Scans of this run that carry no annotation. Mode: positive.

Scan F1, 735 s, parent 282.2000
134.096:100,149.021:38,210.127:19,115.020:14,181.046:14,165.132:14,165.056:13,121.017:13,231.135:13,199.096:11,205.193:11,140.138:11,111.003:11,236.162:11,95.082:10,195.102:10,235.218:10,183.080:10,137.132:10,238.113:10,133.075:10,133.095:10

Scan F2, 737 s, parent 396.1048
182.049:100,194.047:74,250.110:67,336.234:22,251.113:21,291.170:17,349.204:11,328.079:9,224.114:7,252.106:7,206.118:7,121.113:6,131.085:6,267.116:6,148.121:6,210.051:6,182.091:6,234.119:6,135.114:6,152.062:6,224.057:6,207.135:6

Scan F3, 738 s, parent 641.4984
131.083:100,381.310:91,399.319:29,382.311:19,181.082:17,367.295:15,157.062:13,639.564:13,114.055:12,368.301:11,383.325:10,397.314:10,338.268:10,95.079:10,176.066:10,400.323:10,125.084:9,385.308:9,255.242:9,310.323:9,439.234:8,317.210:8

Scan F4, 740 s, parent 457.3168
123.044:100,221.074:89,237.114:85,262.147:82,149.024:77,196.069:77,420.279:76,173.079:74,179.167:73,167.109:70,363.177:68,212.121:67,135.120:65,250.147:65,251.238:65,386.308:65,223.093:61,181.083:57,239.182:57,161.134:56,207.097:56,245.118:56

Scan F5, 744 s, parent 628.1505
355.069:100,299.059:55,285.009:43,223.063:40,225.041:34,356.069:28,359.026:27,371.103:22,357.071:19,300.060:17,303.021:17,301.059:16,266.995:13,224.063:12,281.052:12,373.085:10,286.007:10,429.089:9,227.020:8,226.038:8,131.080:8,297.083:7

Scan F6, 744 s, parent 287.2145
163.109:100,123.081:70,166.128:64,168.103:61,121.100:59,226.165:54,207.147:48,126.089:46,229.193:46,201.165:46,121.063:45,156.099:44,167.117:39,179.147:38,227.110:38,271.230:37,226.146:35,147.118:34,155.107:33,125.059:32,243.131:31,190.160:30

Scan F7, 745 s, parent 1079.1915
355.067:100,356.067:91,357.068:83,373.098:68,1077.263:67,371.100:59,359.027:52,431.085:51,299.061:44,361.025:42,372.102:41,358.065:39,432.084:36,429.088:34,360.028:30,430.089:22,223.062:21,374.094:21,301.057:20,446.118:20,359.061:20,447.117:20

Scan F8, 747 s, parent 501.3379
211.032:100,229.028:55,461.280:52,437.222:51,123.038:47,295.146:46,151.076:46,399.177:45,117.091:42,325.256:40,287.129:38,237.107:38,499.253:37,135.046:35,265.109:35,370.181:35,209.077:35,388.254:34,235.093:33,456.347:33,419.227:33,462.269:32

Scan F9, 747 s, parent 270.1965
225.159:100,168.101:30,207.146:29,140.107:23,167.116:17,226.161:16,179.121:6,98.059:6,169.103:5,224.127:5,230.133:4,193.122:4,225.108:3,126.121:3,161.129:3,213.079:3,126.098:3,98.085:3,183.096:3,102.090:2,128.094:2,150.087:2

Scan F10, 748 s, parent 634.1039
357.064:100,301.059:86,358.067:70,355.069:60,285.008:46,300.063:46,225.060:45,287.009:38,299.065:37,224.067:36,632.458:31,226.047:31,356.074:30,223.062:29,302.063:27,286.012:26,300.095:26,288.010:26,632.493:26,631.454:23,373.096:22,228.044:21

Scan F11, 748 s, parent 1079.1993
355.070:100,356.069:85,357.068:66,373.097:50,371.099:48,1077.263:44,431.084:42,361.027:36,299.061:35,359.026:34,360.029:33,301.059:31,372.100:29,300.065:29,429.088:29,358.068:27,374.092:24,223.063:21,430.087:18,446.124:18,359.066:17,445.119:15

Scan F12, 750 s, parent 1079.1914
355.069:100,357.068:83,356.069:65,371.103:64,373.097:53,299.062:46,431.088:44,1077.260:41,430.085:41,372.101:37,359.031:36,360.028:32,301.061:30,429.088:27,374.097:25,300.063:24,447.117:20,358.073:20,375.088:20,432.089:20,361.028:20,223.066:18

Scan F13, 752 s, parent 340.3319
338.285:100,109.102:43,99.006:41,163.070:37,158.157:36,201.203:34,102.095:33,236.104:33,281.142:32,321.241:32,338.332:31,119.087:31,190.113:30,137.076:29,299.115:29,253.108:28,132.982:26,338.218:26,143.106:26,208.169:26,121.105:26,235.098:25

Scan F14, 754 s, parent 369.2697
121.064:100,123.123:81,195.098:73,123.044:72,246.091:70,118.131:60,252.122:60,263.103:59,326.185:57,268.305:56,126.093:54,179.070:54,133.104:51,165.087:49,299.234:49,211.089:49,322.055:48,161.097:47,194.122:47,367.175:45,293.182:44,323.164:44

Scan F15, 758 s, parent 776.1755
355.068:100,299.059:58,223.063:55,359.028:42,356.069:40,285.009:36,371.100:30,357.068:28,373.077:20,372.106:18,224.062:18,167.057:18,300.059:18,429.090:17,225.042:17,341.021:17,286.013:15,281.053:14,360.026:10,445.118:9,431.090:9,416.021:8

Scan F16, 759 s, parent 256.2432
210.112:100,155.071:82,212.124:72,124.072:48,254.163:39,112.075:38,213.127:37,169.090:35,254.252:34,151.111:33,186.180:32,190.139:32,199.119:32,189.140:31,207.032:31,179.104:30,134.070:30,150.117:28,217.105:27,123.045:26

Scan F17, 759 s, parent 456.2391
218.046:100,251.119:34,295.146:32,348.259:25,113.094:23,173.021:22,96.092:21,191.139:21,240.033:19,358.220:18,169.105:18,255.115:18,396.265:17,454.144:17,307.111:17,224.068:16,251.083:16,313.161:16,336.148:16,173.133:16,188.908:16,366.223:16

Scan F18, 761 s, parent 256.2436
212.125:100,210.115:44,177.164:30,139.094:28,213.128:27,112.075:26,188.129:25,163.112:24,190.086:24,185.965:24,142.158:23,136.091:23,183.080:20,186.096:20,127.076:19,199.122:19,193.131:18,122.873:18,155.070:18,116.104:17,189.104:17

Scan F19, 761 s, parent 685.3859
478.262:100,552.335:97,496.272:77,608.386:75,217.057:53,359.023:52,223.067:43,403.301:41,553.344:37,195.100:37,371.234:37,667.510:34,429.124:33,193.089:32,391.293:32,213.103:31,311.127:30,178.125:29,495.345:29,553.310:29,348.190:29,189.168:29

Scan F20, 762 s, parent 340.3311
294.167:100,338.283:52,293.182:46,298.156:43,296.335:34,121.028:34,170.158:31,107.083:29,149.130:29,277.172:28,175.116:27,97.102:25,258.210:25,179.072:24,238.145:24,139.075:24,266.183:23,295.170:22,263.118:21,200.196:21,240.272:21,296.299:21

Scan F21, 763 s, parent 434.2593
179.036:100,326.267:60,196.065:29,432.257:21,120.015:13,359.242:11,95.092:10,313.281:10,264.256:10,389.200:10,399.279:10,133.026:9,189.029:8,221.054:8,314.266:8,160.046:8,140.109:7,327.262:7,375.210:7,215.077:7,374.293:7,390.172:7

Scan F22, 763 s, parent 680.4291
607.389:100,495.266:99,551.327:99,663.456:55,552.331:49,496.269:31,608.392:28,664.453:25,439.202:22,497.268:14,665.458:13,553.336:9,153.065:8,661.510:7,383.144:6,549.444:6,609.409:6,403.295:5,607.322:5,440.208:4,137.136:4,263.033:4

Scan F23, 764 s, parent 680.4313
551.327:100,495.263:96,607.388:82,552.329:39,663.448:38,496.269:30,608.392:22,439.198:17,664.454:14,153.060:9,383.137:8,549.450:8,495.213:8,677.414:7,440.199:6,553.328:5,665.463:4,421.292:4,328.096:4,421.315:4,111.047:3,661.514:3

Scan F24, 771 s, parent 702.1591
355.068:100,359.027:54,299.061:48,223.065:39,356.068:39,285.009:33,225.043:19,167.054:16,429.087:16,360.024:15,341.021:14,371.102:12,357.067:12,373.098:12,445.116:11,281.048:11,374.087:10,303.019:9,361.026:9,301.056:8,286.009:8,430.095:7

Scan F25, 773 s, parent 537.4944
282.277:100,283.286:17,370.232:13,281.293:12,478.253:12,299.305:10,283.028:8,381.285:8,310.310:7,479.262:7,254.246:7,237.105:5,284.281:5,123.040:5,309.169:4,247.158:4,461.259:4,301.032:4,179.097:4,300.302:4,371.168:4,535.350:4

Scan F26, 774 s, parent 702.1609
355.069:100,299.061:62,359.029:57,223.063:43,285.009:33,356.068:27,225.043:24,429.087:23,357.067:19,167.055:17,371.100:17,360.028:15,300.060:14,341.016:13,361.024:12,281.050:10,297.081:10,373.083:10,301.058:9,224.063:8,372.102:8,286.011:8

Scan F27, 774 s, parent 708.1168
357.066:100,299.061:65,301.062:61,356.071:57,355.067:49,223.064:45,287.004:43,359.064:40,361.026:40,358.067:40,360.029:39,373.099:38,300.060:36,224.066:34,432.084:31,359.032:30,225.061:28,225.046:26,285.012:24,362.031:22,431.085:21,167.060:21

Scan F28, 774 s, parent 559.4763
237.108:100,175.028:96,255.110:88,236.162:87,557.471:87,517.330:83,503.426:82,325.147:73,182.086:70,300.111:66,281.049:64,104.990:62,351.179:62,267.116:61,309.131:61,442.031:61,523.406:61,173.075:60,512.400:60,443.067:59,231.135:58,273.206:58

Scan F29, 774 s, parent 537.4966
282.280:100,283.281:18,478.251:16,299.301:12,310.310:11,281.299:7,254.253:7,131.004:6,371.242:6,479.252:6,123.039:5,433.256:5,227.017:4,370.234:4,351.187:4,423.127:4,225.068:4,413.262:4,154.087:4,285.040:4,327.352:4,175.034:4

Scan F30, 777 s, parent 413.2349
301.139:100,189.014:23,302.144:15,171.003:7,211.091:5,107.086:4,116.060:4,319.148:4,378.252:3,355.152:3,337.218:3,289.181:3,368.254:3,165.087:3,368.331:3,301.306:3,303.045:3,247.095:2,220.105:2,267.109:2,411.200:2,283.120:2

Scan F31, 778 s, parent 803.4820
413.265:100,414.269:26,301.140:10,189.014:4,415.275:3,302.142:3

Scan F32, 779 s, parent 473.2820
361.191:100,305.130:86,362.194:19,417.260:18,413.268:17,101.098:11,306.131:11,471.370:10,249.062:10,347.175:9,471.324:8,149.058:6,355.156:6,235.047:5,147.133:5,263.165:5,414.266:5,329.172:5,418.363:5,402.220:4,179.105:4,174.072:4

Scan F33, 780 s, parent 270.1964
225.158:100,168.101:59,140.106:27,167.118:20,207.145:20,226.162:18,126.091:9,169.088:8,225.124:6,208.154:5,227.152:4,224.133:4,111.118:3,96.049:3,95.087:3,150.089:3,179.118:3,141.109:3,98.061:3,168.162:3,136.071:2,124.113:2

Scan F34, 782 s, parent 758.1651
299.062:100,359.028:69,239.096:41,415.040:36,225.043:35,429.089:34,355.071:33,167.054:31,300.063:29,503.109:22,281.052:21,301.060:20,361.025:17,360.029:16,344.979:14,356.071:13,149.043:12,416.040:11,285.010:10,504.109:9,341.013:9,505.108:9

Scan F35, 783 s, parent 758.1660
299.061:100,359.027:51,239.094:45,167.055:36,355.069:33,415.036:30,225.044:23,429.087:22,300.061:21,503.105:18,301.059:16,281.051:14,416.036:13,360.026:12,361.025:11,341.017:11,356.071:11,149.043:10,504.108:8,285.009:8,430.085:8,344.972:8

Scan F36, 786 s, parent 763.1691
299.061:100,301.060:68,300.064:58,167.055:48,239.094:48,359.029:45,361.027:41,360.030:34,357.069:30,225.043:30,430.089:28,431.086:27,356.069:26,240.098:24,417.036:23,416.039:23,415.037:21,505.105:19,302.061:18,504.103:18,241.096:17,282.053:16

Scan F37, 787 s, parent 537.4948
282.277:100,281.289:15,283.280:14,299.312:11,300.312:10,478.273:9,534.511:8,374.091:8,227.092:7,337.277:7,293.104:7,299.062:7,277.139:7,298.213:7,249.150:7,535.306:6,275.119:6,103.031:6,327.330:6,423.110:6,109.099:6,310.316:6

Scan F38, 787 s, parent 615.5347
559.505:100,179.070:64,147.052:45,295.155:44,560.516:41,219.129:38,141.090:37,181.084:35,297.126:33,161.091:33,349.164:33,138.101:33,545.313:33,177.106:32,95.082:32,195.114:32,548.921:32,120.088:31,421.247:30,263.123:29,275.161:29,311.140:29

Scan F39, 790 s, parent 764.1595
299.060:100,301.058:93,300.061:69,167.055:63,361.026:62,359.027:58,239.094:45,225.043:42,357.066:38,360.028:37,417.034:34,431.088:27,355.070:27,362.026:27,240.095:26,281.050:25,416.035:24,149.045:24,356.068:23,302.059:23,169.052:22,283.046:22

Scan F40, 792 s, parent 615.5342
559.510:100,613.453:45,197.075:36,560.521:36,347.147:35,98.107:30,529.458:30,561.277:28,311.143:27,294.210:27,109.065:27,427.206:26,227.113:25,123.042:25,287.096:25,300.067:24,195.100:24,545.443:23,193.095:22,335.073:22,183.096:22,236.100:22

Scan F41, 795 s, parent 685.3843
227.199:100,496.267:63,237.111:62,245.227:46,201.107:46,167.051:45,239.104:44,362.042:43,429.286:43,683.340:41,311.301:40,682.275:40,346.975:39,323.107:38,609.392:37,416.033:37,132.099:36,403.957:36,123.038:36,153.080:35,488.293:35,579.290:35

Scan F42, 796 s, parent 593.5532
310.310:100,327.331:23,311.312:17,309.323:13,591.409:6,329.205:6,517.271:5,215.008:5,417.172:5,562.373:5,435.343:5,591.460:5,381.282:5,295.146:5,131.010:4,591.367:4,409.131:4,562.866:4,181.152:4,210.096:4,349.165:4,387.174:4

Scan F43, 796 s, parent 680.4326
551.327:100,495.268:64,227.202:55,607.388:46,663.446:40,496.265:38,552.327:32,439.197:21,608.385:15,677.405:13,228.204:12,179.067:12,421.297:11,664.458:10,549.447:9,217.056:8,678.430:8,496.310:8,394.224:8,440.210:8,197.084:7,329.169:7

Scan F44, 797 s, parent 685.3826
227.199:100,552.330:52,359.023:27,497.269:22,609.390:18,496.294:14,683.540:14,235.131:14,323.145:14,183.173:13,358.147:13,403.300:13,554.333:13,610.408:13,257.044:13,131.023:12,440.207:12,540.844:12,553.349:12,359.241:12,665.447:12,298.107:12

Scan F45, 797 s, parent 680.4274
551.326:100,495.267:80,607.388:50,663.450:37,496.267:29,439.203:28,227.199:25,552.329:22,664.456:20,608.395:20,665.456:8,609.394:6,553.338:5,677.417:5,610.396:4,642.474:4,228.194:4,497.280:3,421.302:3,551.273:3,434.053:3,148.102:3

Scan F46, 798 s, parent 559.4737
557.459:100,187.151:99,309.188:91,317.190:88,115.058:87,124.085:86,279.118:82,138.087:79,229.046:79,505.276:76,290.051:75,293.148:71,295.105:69,423.190:69,503.310:68,207.091:67,518.150:67,557.350:67,147.123:66,228.132:66,444.240:66,517.275:65

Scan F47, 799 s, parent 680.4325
551.329:100,495.267:98,607.393:82,663.458:46,496.272:37,552.331:32,608.394:29,439.205:27,664.461:25,440.206:10,553.336:8,227.196:8,497.270:6,609.401:6,665.452:6,383.135:4,327.078:3,678.435:3,441.213:3,495.352:3,359.031:2,554.330:2

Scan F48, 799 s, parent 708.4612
551.328:100,607.399:84,552.332:56,495.270:51,663.469:29,663.413:24,496.279:21,439.214:19,664.494:19,495.216:17,137.058:16,608.397:16,608.352:14,497.273:14,496.236:13,664.458:12,665.479:11,664.431:11,343.001:9,165.104:9,267.091:9,137.111:9

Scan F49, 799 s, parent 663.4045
495.266:100,551.327:49,496.268:34,439.203:33,552.334:29,607.396:25,608.395:13,383.140:9,440.211:8,609.393:7,327.085:5,661.332:4,383.104:4,660.475:4,497.281:4,384.136:3,441.222:3,661.456:3,207.136:3,607.302:3,495.214:3,193.083:2

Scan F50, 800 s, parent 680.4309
495.266:100,551.329:98,607.392:82,663.454:48,608.396:31,552.331:29,496.268:27,664.458:21,439.204:20,553.335:8,440.206:6,609.398:6,497.271:5,665.455:4,383.134:3,363.176:2

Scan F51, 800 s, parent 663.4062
495.265:100,551.328:70,607.392:35,496.267:30,439.202:26,552.333:17,608.388:14,383.142:9,440.200:7,497.276:4,553.328:3,327.078:3,384.139:2,384.258:2,625.008:2,645.508:2

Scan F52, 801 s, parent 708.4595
551.325:100,495.267:92,607.387:88,663.453:58,608.393:46,552.332:30,664.460:25,496.270:19,553.329:9,439.200:9,665.463:8,609.413:7,497.265:6,687.445:5,181.084:4,706.213:4,315.116:4,440.192:3,706.493:3,705.387:3,706.395:3,174.971:3

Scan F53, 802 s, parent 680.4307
551.327:100,495.264:92,607.390:75,663.452:47,552.331:35,608.393:29,496.269:25,439.203:22,664.456:19,553.335:7,497.272:6,440.203:6,665.460:6,609.393:5,383.140:3

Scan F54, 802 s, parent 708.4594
551.328:100,607.387:91,495.263:85,663.451:65,552.330:34,664.460:31,608.395:25,496.270:23,439.196:16,553.332:12,609.402:9,440.210:6,665.453:6,497.269:6,123.046:4,303.191:4,363.181:3,131.032:3,292.242:3,284.268:2,383.140:2,441.256:2

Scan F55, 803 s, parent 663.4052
495.265:100,551.329:64,439.201:49,496.269:35,607.391:34,552.330:20,608.395:12,383.136:9,440.210:9,553.341:4,497.271:4,384.139:3,609.404:3,307.108:3,147.119:2

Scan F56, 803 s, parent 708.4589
551.326:100,495.265:92,607.389:86,663.453:68,552.330:36,664.456:35,608.394:31,496.268:30,439.202:15,609.405:9,665.452:8,553.330:6,497.272:6,688.452:3,686.434:3,441.207:3,440.210:3,687.455:2,251.044:2,139.079:2

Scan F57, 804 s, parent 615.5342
303.183:100,427.241:96,277.144:86,259.183:72,613.564:72,613.470:71,328.347:65,123.094:62,297.172:62,555.324:62,180.104:61,191.106:61,309.245:60,335.287:59,557.446:58,355.162:57,165.053:56,171.081:56,499.232:56,210.080:55,245.157:55,347.151:55

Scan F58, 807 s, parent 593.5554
310.311:100,311.314:20,327.335:19,309.322:15,328.338:6,312.318:4,227.206:4,303.194:4,192.073:4,591.417:4,282.293:4,354.247:3,338.345:3,299.300:3,171.143:3,403.263:2,109.102:2,477.321:2,355.379:2,375.209:2,167.060:2,226.040:2

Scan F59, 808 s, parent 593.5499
310.310:100,311.309:21,327.335:13,309.326:13,338.341:5,313.166:3,347.181:3,113.060:3,518.305:2,575.570:2,311.265:2,328.333:2,423.260:2,144.087:2,333.289:2,178.954:2,313.318:2,533.284:2,167.108:2,424.290:2,578.587:2,591.267:2

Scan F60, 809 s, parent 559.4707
556.435:100,357.069:83,227.087:67,242.289:65,205.131:63,205.154:59,256.251:58,557.462:56,382.229:54,380.828:51,179.078:50,155.103:49,273.113:48,291.072:46,557.401:46,296.284:46,307.102:45,212.079:43,316.989:43

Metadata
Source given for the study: Colostethus panamansis
Mass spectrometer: maXis
Study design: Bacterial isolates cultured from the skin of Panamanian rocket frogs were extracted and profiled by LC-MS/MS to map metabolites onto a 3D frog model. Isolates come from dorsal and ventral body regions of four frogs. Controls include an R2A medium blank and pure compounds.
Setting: dorsal skin
Medium: R2A broth
Extract: ethyl acetate
Title: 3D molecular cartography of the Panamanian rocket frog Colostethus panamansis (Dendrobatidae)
